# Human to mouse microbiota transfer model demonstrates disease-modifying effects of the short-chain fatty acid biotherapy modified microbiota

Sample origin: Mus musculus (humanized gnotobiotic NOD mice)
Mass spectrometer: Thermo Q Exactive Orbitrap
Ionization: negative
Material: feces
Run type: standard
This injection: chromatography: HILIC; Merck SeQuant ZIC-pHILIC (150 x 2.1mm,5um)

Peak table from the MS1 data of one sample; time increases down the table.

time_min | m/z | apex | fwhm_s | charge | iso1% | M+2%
17.64 | 575.7643 | 3.5e4 | 70 | - | - | -
17.64 | 567.7767 | 3.4e4 | 93 | - | - | -
17.64 | 246.8981 | 3.3e4 | 14 | - | - | -
17.65 | 517.8012 | 5.2e4 | 38 | - | - | -
17.65 | 346.8762 | 4.1e4 | 62 | - | - | -
17.65 | 342.8669 | 3.6e4 | 40 | - | - | -
17.65 | 416.8179 | 3.3e4 | 18 | - | - | -
17.67 | 342.3700 | 3.9e4 | 64 | - | - | -
17.67 | 289.3883 | 3.3e4 | 65 | - | - | -
17.69 | 464.8218 | 7.5e4 | 76 | - | - | -
17.69 | 386.8651 | 3.5e4 | 74 | - | - | -
17.70 | 358.8564 | 1.2e5 | 93 | - | - | -
17.70 | 620.7613 | 3.6e4 | 32 | - | - | -
17.70 | 513.7804 | 3.1e4 | 40 | - | - | -
17.72 | 96.9773 | 1.4e5 | 413 | - | - | -
17.72 | 252.8925 | 1.1e5 | 91 | - | - | -
17.72 | 525.7901 | 5.1e4 | 52 | - | - | -
17.72 | 555.7672 | 3.8e4 | 85 | - | - | -
17.73 | 542.8001 | 4.9e4 | 18 | - | - | -
17.73 | 522.7794 | 3.4e4 | 61 | - | - | -
17.75 | 202.9186 | 1.3e5 | 138 | - | - | -
17.75 | 556.7807 | 5.5e4 | 155 | - | - | -
17.75 | 469.8000 | 4.8e4 | 109 | - | - | -
17.75 | 188.9540 | 3.7e4 | 112 | - | - | -
17.75 | 589.7688 | 3.5e4 | 25 | - | - | -
17.77 | 306.8973 | 1.5e5 | 320 | - | - | -
17.77 | 514.7953 | 5.4e4 | 77 | - | - | -
17.77 | 658.7232 | 3.9e4 | 22 | - | - | -
17.78 | 714.7123 | 3.5e4 | 23 | - | - | -
17.78 | 338.8380 | 3.1e4 | 164 | - | - | -
17.83 | 415.8442 | 3.2e4 | 17 | - | - | -
17.86 | 154.9474 | 1.2e5 | 189 | - | - | -
17.86 | 94.9926 | 3.0e4 | 16 | - | - | -
17.88 | 280.9056 | 5.5e4 | 82 | - | - | -
17.91 | 568.7747 | 3.7e4 | 17 | - | - | -
17.91 | 116.9506 | 3.3e4 | 211 | - | - | -
17.91 | 404.8513 | 3.1e4 | 22 | - | - | -
17.91 | 402.0106 | 3.1e4 | 88 | - | - | -
17.93 | 170.9910 | 1.2e5 | 12 | - | - | -
17.93 | 210.9834 | 5.3e4 | 13 | - | - | -
17.93 | 204.9666 | 4.0e4 | 15 | - | - | -
17.93 | 310.9000 | 4.0e4 | 7 | - | - | -
17.93 | 286.8932 | 3.4e4 | 109 | - | - | -
17.93 | 443.8284 | 3.3e4 | 16 | - | - | -
17.94 | 232.9247 | 5.6e4 | 146 | - | - | -
17.94 | 520.8136 | 4.3e4 | 49 | - | - | -
17.94 | 395.8526 | 3.9e4 | 33 | - | - | -
17.96 | 276.9555 | 4.1e4 | 13 | - | - | -
17.96 | 244.9596 | 3.5e4 | 16 | - | - | -
17.96 | 504.8498 | 3.4e4 | 12 | - | - | -
17.97 | 335.8514 | 6.6e4 | 91 | - | - | -
17.97 | 376.8414 | 3.2e4 | 28 | - | - | -
17.97 | 589.7665 | 3.0e4 | 9 | - | - | -
17.99 | 706.7249 | 3.4e4 | 9 | - | - | -
17.99 | 484.8483 | 3.1e4 | 26 | - | - | -
17.99 | 129.0193 | 3.0e4 | 9 | - | - | -
18.02 | 94.9736 | 3.0e4 | 15 | - | - | -
18.04 | 235.9536 | 1.2e5 | 164 | - | - | -
18.04 | 400.8420 | 3.1e4 | 19 | - | - | -
18.05 | 174.9544 | 8.4e4 | 218 | - | - | -
18.05 | 578.7729 | 4.4e4 | 18 | - | - | -
18.05 | 444.8262 | 4.1e4 | 24 | - | - | -
18.05 | 715.4710 | 3.6e4 | 40 | - | - | -
18.05 | 386.8646 | 3.2e4 | 20 | - | - | -
18.05 | 656.7421 | 3.0e4 | 21 | - | - | -
18.07 | 305.8742 | 1.2e5 | 114 | - | - | -
18.07 | 438.8076 | 3.7e4 | 50 | - | - | -
18.07 | 491.7896 | 3.4e4 | 89 | - | - | -
18.09 | 388.8332 | 1.4e5 | 157 | - | - | -
18.09 | 355.8475 | 6.1e4 | 60 | - | - | -
18.10 | 94.9704 | 3.8e4 | 12 | - | - | -
18.10 | 100.9743 | 3.1e4 | 16 | - | - | -
18.10 | 594.7461 | 3.1e4 | 106 | - | - | -
18.12 | 411.8396 | 1.0e5 | 94 | - | - | -
18.12 | 232.8960 | 8.6e4 | 88 | - | - | -
18.12 | 347.8593 | 3.1e4 | 21 | - | - | -
18.12 | 484.7988 | 3.0e4 | 24 | - | - | -
18.13 | 285.8782 | 1.3e5 | 100 | - | - | -
18.13 | 550.7831 | 4.2e4 | 21 | - | - | -
18.13 | 502.7846 | 4.2e4 | 23 | - | - | -
18.15 | 296.8841 | 7.3e4 | 66 | - | - | -
18.15 | 376.8410 | 4.8e4 | 33 | - | - | -
18.15 | 415.8438 | 3.3e4 | 30 | - | - | -
18.15 | 568.7731 | 3.2e4 | 25 | - | - | -
18.17 | 362.8541 | 1.0e5 | 131 | - | - | -
18.17 | 441.8155 | 7.6e4 | 23 | - | - | -
18.17 | 453.8304 | 6.1e4 | 50 | - | - | -
18.17 | 440.8181 | 4.3e4 | 34 | - | - | -
18.17 | 700.7088 | 3.9e4 | 12 | - | - | -
18.17 | 370.8461 | 3.8e4 | 48 | - | - | -
18.17 | 451.8149 | 3.6e4 | 19 | - | - | -
18.17 | 636.7355 | 3.1e4 | 11 | - | - | -
18.18 | 462.8100 | 4.6e4 | 37 | - | - | -
18.18 | 94.9865 | 3.3e4 | 7 | - | - | -
18.18 | 576.7612 | 3.2e4 | 14 | - | - | -
18.20 | 322.8622 | 1.1e5 | 111 | - | - | -
18.20 | 639.7394 | 3.4e4 | 17 | - | - | -
18.20 | 458.8293 | 3.3e4 | 17 | - | - | -
18.21 | 196.9357 | 8.9e4 | 272 | - | - | -
18.21 | 552.7574 | 3.5e4 | 28 | - | - | -
18.23 | 412.8329 | 3.9e4 | 19 | - | - | -
18.23 | 158.9762 | 3.4e4 | 258 | - | - | -
18.23 | 706.7241 | 3.1e4 | 12 | - | - | -
18.25 | 180.9579 | 9.4e4 | 304 | - | - | -
18.25 | 282.8699 | 4.0e4 | 26 | - | - | -
18.25 | 493.7994 | 3.1e4 | 25 | - | - | -
18.26 | 486.8097 | 3.2e4 | 11 | - | - | -
18.26 | 530.7687 | 3.1e4 | 9 | - | - | -
18.28 | 432.8317 | 3.6e4 | 29 | - | - | -
18.28 | 277.8949 | 3.0e4 | 12 | - | - | -
18.29 | 515.7914 | 3.8e4 | 32 | - | - | -
18.29 | 504.7967 | 3.5e4 | 26 | - | - | -
18.31 | 198.9544 | 5.5e4 | 122 | - | - | -
18.31 | 468.8257 | 3.9e4 | 42 | - | - | -
18.31 | 656.7439 | 3.3e4 | 9 | - | - | -
18.32 | 409.8260 | 5.1e4 | 33 | - | - | -
18.34 | 429.8237 | 4.8e4 | 24 | - | - | -
18.34 | 420.8211 | 4.7e4 | 34 | - | - | -
18.34 | 479.7977 | 3.5e4 | 33 | - | - | -
18.36 | 512.7825 | 3.5e4 | 27 | - | - | -
18.37 | 390.8437 | 3.8e4 | 34 | - | - | -
18.39 | 312.9497 | 9.7e4 | 14 | - | - | -
18.39 | 379.8490 | 7.0e4 | 31 | - | - | -
18.39 | 211.0013 | 6.6e4 | 15 | - | - | -
18.39 | 307.8699 | 3.1e4 | 56 | - | - | -
18.39 | 490.7932 | 3.0e4 | 20 | - | - | -
18.42 | 144.9801 | 9.1e4 | 11 | - | - | -
18.42 | 275.0176 | 7.3e4 | 91 | - | - | -
18.42 | 382.8572 | 4.1e4 | 32 | - | - | -
18.42 | 334.9308 | 3.5e4 | 10 | - | - | -
18.42 | 543.7735 | 3.0e4 | 14 | - | - | -
18.44 | 412.8328 | 4.2e4 | 12 | - | - | -
18.44 | 465.8176 | 3.8e4 | 60 | - | - | -
18.44 | 480.7924 | 3.5e4 | 15 | - | - | -
18.45 | 306.8704 | 1.0e5 | 16 | - | - | -
18.45 | 326.8677 | 8.4e4 | 19 | - | - | -
18.45 | 387.8361 | 5.7e4 | 22 | - | - | -
18.45 | 423.8301 | 4.0e4 | 36 | - | - | -
18.45 | 331.8484 | 3.4e4 | 27 | - | - | -
18.45 | 482.8060 | 3.3e4 | 24 | - | - | -
18.47 | 359.8525 | 7.8e4 | 33 | - | - | -
18.47 | 367.8392 | 5.3e4 | 19 | - | - | -
18.47 | 343.8616 | 3.5e4 | 36 | - | - | -
18.49 | 436.8363 | 7.1e4 | 38 | - | - | -
18.49 | 323.8593 | 5.6e4 | 13 | - | - | -
18.49 | 356.8438 | 5.4e4 | 30 | - | - | -
18.49 | 334.8554 | 5.3e4 | 15 | - | - | -
18.49 | 337.8618 | 3.7e4 | 38 | - | - | -
18.49 | 250.8798 | 3.2e4 | 25 | - | - | -
18.50 | 288.1566 | 6.5e4 | 242 | - | - | -
18.50 | 314.8581 | 5.1e4 | 14 | - | - | -
18.50 | 427.8095 | 4.4e4 | 24 | - | - | -
18.50 | 352.8408 | 4.0e4 | 14 | - | - | -
18.50 | 572.7530 | 3.8e4 | 27 | - | - | -
18.50 | 416.8165 | 3.0e4 | 12 | - | - | -
18.52 | 330.8710 | 1.3e5 | 168 | - | - | -
18.52 | 329.8756 | 5.3e4 | 46 | - | - | -
18.52 | 317.8663 | 4.7e4 | 37 | - | - | -
18.52 | 447.8065 | 3.4e4 | 8 | - | - | -
18.53 | 309.8787 | 7.0e4 | 26 | - | - | -
18.53 | 397.8335 | 3.9e4 | 18 | - | - | -
18.53 | 341.8476 | 3.8e4 | 12 | - | - | -
18.53 | 265.8960 | 3.1e4 | 14 | - | - | -
18.53 | 414.8027 | 3.1e4 | 22 | - | - | -
18.55 | 385.8238 | 3.7e4 | 15 | - | - | -
18.55 | 417.8124 | 3.7e4 | 36 | - | - | -
18.55 | 486.7840 | 3.5e4 | 14 | - | - | -
18.55 | 426.8138 | 3.3e4 | 10 | - | - | -
18.57 | 325.8527 | 4.0e4 | 11 | - | - | -
18.58 | 160.9304 | 4.1e4 | 33 | - | - | -
18.58 | 138.9705 | 3.4e4 | 51 | - | - | -
18.58 | 441.7909 | 3.4e4 | 13 | - | - | -
18.60 | 280.8726 | 7.2e4 | 131 | - | - | -
18.60 | 274.8807 | 5.3e4 | 48 | - | - | -
18.60 | 434.7993 | 3.8e4 | 23 | - | - | -
18.60 | 415.8175 | 3.6e4 | 10 | - | - | -
18.61 | 174.9085 | 9.4e4 | 60 | - | - | -
18.61 | 340.8269 | 5.0e4 | 18 | - | - | -
18.63 | 502.7515 | 4.9e4 | 22 | - | - | -
18.63 | 268.8618 | 4.5e4 | 16 | - | - | -
18.63 | 241.8944 | 3.5e4 | 32 | - | - | -
18.66 | 158.0095 | 4.9e4 | 30 | - | - | -
18.66 | 308.8635 | 4.3e4 | 52 | - | - | -
18.66 | 422.8046 | 3.5e4 | 40 | - | - | -
18.66 | 413.8052 | 3.1e4 | 43 | - | - | -
18.68 | 298.8739 | 7.4e4 | 64 | - | - | -
18.68 | 345.8466 | 5.3e4 | 29 | - | - | -
18.68 | 96.9488 | 4.4e4 | 18 | - | - | -
18.68 | 242.9045 | 3.7e4 | 61 | - | - | -
18.69 | 134.9160 | 1.3e5 | 36 | - | - | -
18.69 | 382.8133 | 6.0e4 | 36 | - | - | -
18.69 | 262.8692 | 4.8e4 | 26 | - | - | -
18.69 | 412.8077 | 3.9e4 | 13 | - | - | -
18.69 | 339.8283 | 3.7e4 | 28 | - | - | -
18.69 | 566.7285 | 3.3e4 | 19 | - | - | -
18.71 | 374.8048 | 1.5e5 | 21 | - | - | -
18.71 | 232.8739 | 1.2e5 | 25 | - | - | -
18.71 | 636.6878 | 5.1e4 | 16 | - | - | -
18.71 | 377.8155 | 4.6e4 | 24 | - | - | -
18.71 | 192.9481 | 4.6e4 | 14 | - | - | -
18.71 | 462.7825 | 3.2e4 | 10 | - | - | -
18.71 | 674.6379 | 3.1e4 | 6 | - | - | -
18.73 | 402.8042 | 1.3e5 | 28 | 1 | 22 | -
18.73 | 136.9401 | 1.0e5 | 31 | - | - | -
18.73 | 120.9378 | 9.2e4 | 35 | - | - | -
18.73 | 276.8473 | 8.8e4 | 30 | - | - | -
18.73 | 97.9594 | 7.7e4 | 27 | - | - | -
18.73 | 314.8770 | 6.8e4 | 16 | - | - | -
18.73 | 196.9238 | 5.5e4 | 16 | - | - | -
18.73 | 658.6708 | 4.6e4 | 17 | - | - | -
18.73 | 296.8471 | 3.7e4 | 33 | - | - | -
18.73 | 452.7834 | 3.4e4 | 13 | - | - | -
18.73 | 369.8309 | 3.4e4 | 28 | - | - | -
18.73 | 505.7521 | 3.2e4 | 6 | - | - | -
18.73 | 256.8699 | 3.1e4 | 12 | - | - | -
18.73 | 261.8904 | 3.0e4 | 30 | - | - | -
18.74 | 456.8093 | 9.4e4 | 15 | - | - | -
18.74 | 330.8415 | 7.9e4 | 20 | - | - | -
18.74 | 257.8647 | 7.2e4 | 14 | - | - | -
18.74 | 436.7789 | 6.2e4 | 25 | - | - | -
18.74 | 226.8857 | 5.7e4 | 47 | - | - | -
18.74 | 176.9326 | 5.3e4 | 34 | - | - | -
18.74 | 328.8289 | 5.2e4 | 22 | - | - | -
18.74 | 334.8400 | 4.9e4 | 30 | - | - | -
18.74 | 519.7462 | 4.6e4 | 16 | - | - | -
18.74 | 331.8406 | 4.4e4 | 15 | - | - | -
18.74 | 259.8776 | 4.3e4 | 19 | - | - | -
18.74 | 372.8254 | 3.8e4 | 22 | - | - | -
18.74 | 530.7332 | 3.5e4 | 12 | - | - | -
18.76 | 478.7907 | 1.0e5 | 18 | - | - | -
18.76 | 400.8133 | 9.7e4 | 37 | - | - | -
18.76 | 544.7365 | 6.3e4 | 24 | - | - | -
18.76 | 406.8313 | 5.4e4 | 34 | - | - | -
18.76 | 448.7823 | 5.0e4 | 17 | - | - | -
18.76 | 418.7786 | 4.8e4 | 26 | - | - | -
18.76 | 338.8556 | 4.7e4 | 20 | - | - | -
18.76 | 388.8074 | 4.3e4 | 23 | - | - | -
18.76 | 459.7726 | 4.3e4 | 22 | - | - | -
18.76 | 426.7990 | 4.3e4 | 18 | - | - | -
18.76 | 387.8135 | 4.2e4 | 29 | - | - | -
18.76 | 385.7996 | 4.0e4 | 24 | - | - | -
18.76 | 437.7896 | 3.9e4 | 16 | - | - | -
18.76 | 325.8221 | 3.9e4 | 16 | - | - | -
18.76 | 652.6556 | 3.7e4 | 11 | - | - | -
18.76 | 202.9248 | 3.6e4 | 25 | - | - | -
18.76 | 708.6551 | 3.2e4 | 16 | - | - | -
18.76 | 484.7680 | 3.2e4 | 17 | - | - | -
18.77 | 136.9526 | 1.5e5 | 35 | - | - | -
18.77 | 538.7183 | 1.1e5 | 17 | - | - | -
18.77 | 218.9053 | 7.1e4 | 19 | - | - | -
18.77 | 309.8538 | 3.9e4 | 33 | - | - | -
18.77 | 514.7572 | 3.7e4 | 19 | - | - | -
18.77 | 415.8178 | 3.4e4 | 25 | - | - | -
18.77 | 445.7739 | 3.3e4 | 14 | - | - | -
18.77 | 587.7051 | 3.2e4 | 11 | - | - | -
18.77 | 458.7743 | 3.2e4 | 9 | - | - | -
18.77 | 208.8842 | 3.2e4 | 38 | - | - | -
18.77 | 509.7471 | 3.1e4 | 11 | - | - | -
18.77 | 416.7875 | 3.1e4 | 30 | - | - | -
18.79 | 88.9880 | 1.0e5 | 20 | - | - | -
18.79 | 494.7574 | 8.2e4 | 17 | - | - | -
18.79 | 500.7719 | 7.5e4 | 20 | - | - | -
18.79 | 450.7926 | 4.8e4 | 17 | - | - | -
18.79 | 239.8814 | 4.5e4 | 24 | - | - | -
18.79 | 232.8840 | 4.2e4 | 19 | - | - | -
18.79 | 680.6545 | 4.0e4 | 15 | - | - | -
18.79 | 318.8630 | 3.5e4 | 37 | - | - | -
18.79 | 399.7977 | 3.4e4 | 20 | - | - | -
18.79 | 497.7667 | 3.3e4 | 19 | - | - | -
18.79 | 316.8402 | 3.2e4 | 39 | - | - | -
18.81 | 300.8655 | 1.3e5 | 33 | - | - | -
18.81 | 516.7374 | 1.2e5 | 18 | 1 | 29 | -
18.81 | 360.8195 | 1.2e5 | 32 | - | - | -
18.81 | 352.8227 | 9.4e4 | 18 | - | - | -
18.81 | 271.8716 | 6.2e4 | 42 | - | - | -
18.81 | 289.8555 | 6.1e4 | 17 | - | - | -
18.81 | 274.8555 | 5.5e4 | 45 | - | - | -
18.81 | 614.7076 | 4.4e4 | 14 | - | - | -
18.81 | 505.7457 | 4.2e4 | 7 | - | - | -
18.81 | 342.8385 | 3.8e4 | 42 | - | - | -
18.81 | 822.5913 | 3.7e4 | 10 | - | - | -
18.81 | 310.8483 | 3.7e4 | 22 | - | - | -
18.81 | 412.7615 | 3.4e4 | 22 | - | - | -
18.81 | 598.6955 | 3.2e4 | 9 | - | - | -
18.81 | 277.8612 | 3.1e4 | 26 | - | - | -
18.81 | 554.6922 | 3.1e4 | 17 | - | - | -
18.82 | 472.7734 | 6.4e4 | 17 | 1 | 47 | 57
18.82 | 560.7107 | 3.9e4 | 23 | - | - | -
18.82 | 376.7978 | 3.7e4 | 25 | - | - | -
18.82 | 307.8390 | 3.1e4 | 20 | - | - | -
18.84 | 522.7517 | 5.8e4 | 23 | - | - | -
18.84 | 482.7594 | 4.1e4 | 42 | - | - | -
18.84 | 319.8575 | 3.9e4 | 18 | - | - | -
18.84 | 261.8737 | 3.7e4 | 23 | - | - | -
18.84 | 403.8077 | 3.7e4 | 20 | - | - | -
18.85 | 96.9547 | 8.1e4 | 15 | - | - | -
18.85 | 154.9134 | 3.9e4 | 31 | - | - | -
18.85 | 94.9874 | 3.2e4 | 8 | - | - | -
18.87 | 394.8067 | 4.4e4 | 32 | - | - | -
18.87 | 451.7872 | 3.0e4 | 11 | - | - | -
18.89 | 96.9502 | 7.3e4 | 15 | - | - | -
18.90 | 460.7686 | 4.3e4 | 31 | - | - | -
18.90 | 370.8250 | 4.1e4 | 45 | - | - | -
18.90 | 486.7823 | 3.7e4 | 14 | - | - | -
18.90 | 378.8408 | 3.2e4 | 23 | - | - | -
18.92 | 291.8677 | 6.5e4 | 26 | - | - | -
18.92 | 379.8276 | 3.6e4 | 34 | - | - | -
18.92 | 362.8363 | 3.3e4 | 46 | - | - | -
18.92 | 367.8163 | 3.0e4 | 9 | - | - | -
18.93 | 218.8892 | 4.9e4 | 35 | - | - | -
18.97 | 341.8447 | 4.3e4 | 13 | - | - | -
18.97 | 412.8108 | 3.6e4 | 11 | - | - | -
18.97 | 363.8308 | 3.3e4 | 16 | - | - | -
18.97 | 91.0400 | 3.0e4 | 22 | - | - | -
18.98 | 321.8449 | 3.9e4 | 26 | - | - | -
18.98 | 608.7168 | 3.3e4 | 7 | - | - | -
19.00 | 434.7997 | 4.1e4 | 38 | - | - | -
19.01 | 597.3866 | 3.1e4 | 81 | - | - | -
19.01 | 423.8054 | 3.1e4 | 40 | - | - | -
19.03 | 240.8796 | 7.5e4 | 88 | - | - | -
19.05 | 466.7862 | 8.0e4 | 62 | 1 | 37 | -
19.05 | 282.8968 | 4.7e4 | 115 | - | - | -
19.05 | 465.7928 | 3.1e4 | 25 | - | - | -
19.06 | 604.7402 | 3.3e4 | 15 | - | - | -
19.11 | 432.8309 | 3.0e4 | 14 | - | - | -
19.13 | 527.7586 | 3.4e4 | 8 | - | - | -
19.14 | 476.7867 | 4.1e4 | 43 | - | - | -
19.16 | 370.8654 | 7.6e4 | 107 | - | - | -
19.16 | 343.8610 | 4.3e4 | 7 | - | - | -
19.16 | 167.9318 | 4.0e4 | 68 | - | - | -
19.16 | 540.7642 | 3.4e4 | 47 | - | - | -
19.21 | 398.8306 | 5.1e4 | 54 | - | - | -
19.21 | 426.8138 | 4.1e4 | 20 | - | - | -
19.22 | 343.8369 | 3.4e4 | 25 | - | - | -
19.22 | 325.8531 | 3.0e4 | 49 | - | - | -
19.24 | 364.8467 | 1.4e5 | 162 | - | - | -
19.24 | 472.8048 | 5.3e4 | 40 | - | - | -
19.24 | 396.8205 | 3.4e4 | 7 | - | - | -
19.25 | 470.8115 | 4.0e4 | 43 | - | - | -
19.25 | 281.8715 | 3.9e4 | 28 | - | - | -
19.27 | 448.8046 | 3.9e4 | 88 | - | - | -
19.27 | 593.7467 | 3.1e4 | 9 | - | - | -
19.29 | 532.7758 | 3.3e4 | 25 | - | - | -
19.29 | 582.7484 | 3.2e4 | 8 | - | - | -
19.30 | 490.3058 | 4.3e4 | 103 | - | - | -
19.30 | 572.7517 | 3.7e4 | 40 | - | - | -
19.30 | 498.7787 | 3.5e4 | 61 | - | - | -
19.30 | 541.7621 | 3.2e4 | 12 | - | - | -
19.32 | 370.8454 | 4.3e4 | 12 | - | - | -
19.33 | 430.8182 | 1.4e5 | 166 | - | - | -
19.33 | 341.8464 | 4.3e4 | 40 | - | - | -
19.33 | 515.7908 | 3.3e4 | 15 | - | - | -
19.33 | 473.8048 | 3.2e4 | 13 | - | - | -
19.35 | 516.3302 | 3.5e4 | 74 | - | - | -
19.37 | 501.7859 | 3.3e4 | 12 | - | - | -
19.38 | 272.9217 | 5.9e4 | 119 | - | - | -
19.38 | 440.8601 | 3.4e4 | 34 | - | - | -
19.38 | 487.7824 | 3.3e4 | 30 | - | - | -
19.38 | 462.8080 | 3.1e4 | 18 | - | - | -
19.40 | 447.8067 | 4.0e4 | 38 | - | - | -
19.41 | 436.8360 | 7.4e4 | 79 | - | - | -
19.41 | 390.8441 | 3.6e4 | 51 | - | - | -
19.41 | 134.9731 | 3.6e4 | 108 | - | - | -
19.43 | 310.8780 | 8.8e4 | 113 | - | - | -
19.43 | 312.9159 | 7.0e4 | 116 | - | - | -
19.45 | 374.8280 | 3.6e4 | 39 | - | - | -
19.45 | 423.8307 | 3.0e4 | 25 | - | - | -
19.46 | 416.8419 | 4.6e4 | 88 | - | - | -
19.46 | 337.8617 | 4.4e4 | 81 | - | - | -
19.46 | 453.8267 | 3.5e4 | 17 | - | - | -
19.46 | 315.0149 | 3.0e4 | 70 | - | - | -
19.48 | 431.8186 | 3.6e4 | 43 | - | - | -
19.48 | 422.8344 | 3.5e4 | 18 | - | - | -
19.48 | 593.7480 | 3.2e4 | 36 | - | - | -
19.49 | 329.8748 | 6.6e4 | 71 | - | - | -
19.49 | 741.4986 | 3.8e4 | 39 | - | - | -
19.51 | 180.9263 | 3.2e4 | 82 | - | - | -
19.53 | 488.3093 | 9.4e4 | 96 | - | - | -
19.53 | 471.8093 | 3.2e4 | 35 | - | - | -
19.54 | 452.8117 | 6.4e4 | 125 | - | - | -
19.54 | 101.9808 | 3.9e4 | 117 | - | - | -
19.54 | 582.7510 | 3.9e4 | 14 | - | - | -
19.54 | 578.7671 | 3.3e4 | 37 | - | - | -
19.56 | 296.8725 | 4.5e4 | 38 | - | - | -
19.57 | 493.7994 | 3.5e4 | 36 | - | - | -
19.59 | 289.0102 | 3.6e4 | 14 | - | - | -
19.59 | 525.7878 | 3.5e4 | 77 | - | - | -
19.62 | 415.8437 | 3.4e4 | 63 | - | - | -
19.62 | 443.8259 | 3.0e4 | 15 | - | - | -
19.62 | 342.8645 | 3.0e4 | 19 | - | - | -
19.64 | 465.8168 | 4.2e4 | 54 | - | - | -
19.65 | 601.0083 | 5.6e4 | 8 | - | - | -
19.67 | 334.8963 | 1.5e5 | 115 | - | - | -
19.67 | 180.0666 | 5.1e4 | 86 | - | - | -
19.67 | 268.9244 | 4.3e4 | 48 | - | - | -
19.67 | 713.4727 | 3.8e4 | 72 | - | - | -
19.67 | 490.7905 | 3.8e4 | 160 | - | - | -
19.69 | 489.3033 | 1.3e5 | 87 | - | - | -
19.69 | 379.8489 | 7.9e4 | 122 | - | - | -
19.69 | 382.8575 | 4.0e4 | 36 | - | - | -
